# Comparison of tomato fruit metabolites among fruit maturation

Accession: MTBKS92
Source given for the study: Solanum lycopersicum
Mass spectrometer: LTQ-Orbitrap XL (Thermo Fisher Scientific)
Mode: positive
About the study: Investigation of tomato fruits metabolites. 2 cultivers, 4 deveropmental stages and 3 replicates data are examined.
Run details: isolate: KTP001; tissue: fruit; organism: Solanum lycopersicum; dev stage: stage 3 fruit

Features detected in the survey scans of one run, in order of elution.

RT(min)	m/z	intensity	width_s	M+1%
11.67	369.191	5.8e4	11	-
11.67	123.117	4.7e4	14	-
11.72	290.150	1.4e5	14	-
11.72	276.217	7.6e4	25	-
11.72	177.112	3.6e4	12	-
11.72	230.175	3.5e4	9	-
11.87	194.081	2.9e5	1286	-
11.87	905.256	7.6e4	9	34
11.87	578.303	3.9e4	40	-
11.87	199.294	3.3e4	25	-
11.90	440.148	5.3e4	13	-
11.90	578.184	4.3e4	18	-
11.93	596.255	1.1e5	11	34
11.93	487.192	7.1e4	9	28
11.93	388.254	4.4e4	16	-
11.96	325.139	5.5e4	11	-
11.96	327.083	4.2e4	13	-
11.96	578.207	3.9e4	34	-
11.99	340.103	6.7e4	16	-
11.99	404.155	5.4e4	14	-
12.02	225.076	6.3e4	14	-
12.02	320.243	4.9e4	15	-
12.02	327.087	4.4e4	30	-
12.02	177.055	3.5e4	15	-
12.02	209.154	3.3e4	13	-
12.06	339.107	3.7e4	16	-
12.09	252.087	2.0e5	16	12
12.09	327.093	5.8e4	22	-
12.09	235.185	5.4e4	20	-
12.09	235.176	3.8e4	24	-
12.09	234.076	3.3e4	15	-
12.12	206.081	6.4e4	16	-
12.12	578.157	4.9e4	16	-
12.15	158.003	2.9e5	225	-
12.15	274.201	6.4e4	15	-
12.18	361.149	2.0e5	11	15
12.18	199.096	5.8e4	14	-
12.18	225.149	3.4e4	16	-
12.18	181.086	3.2e4	16	-
12.21	211.133	7.3e4	35	-
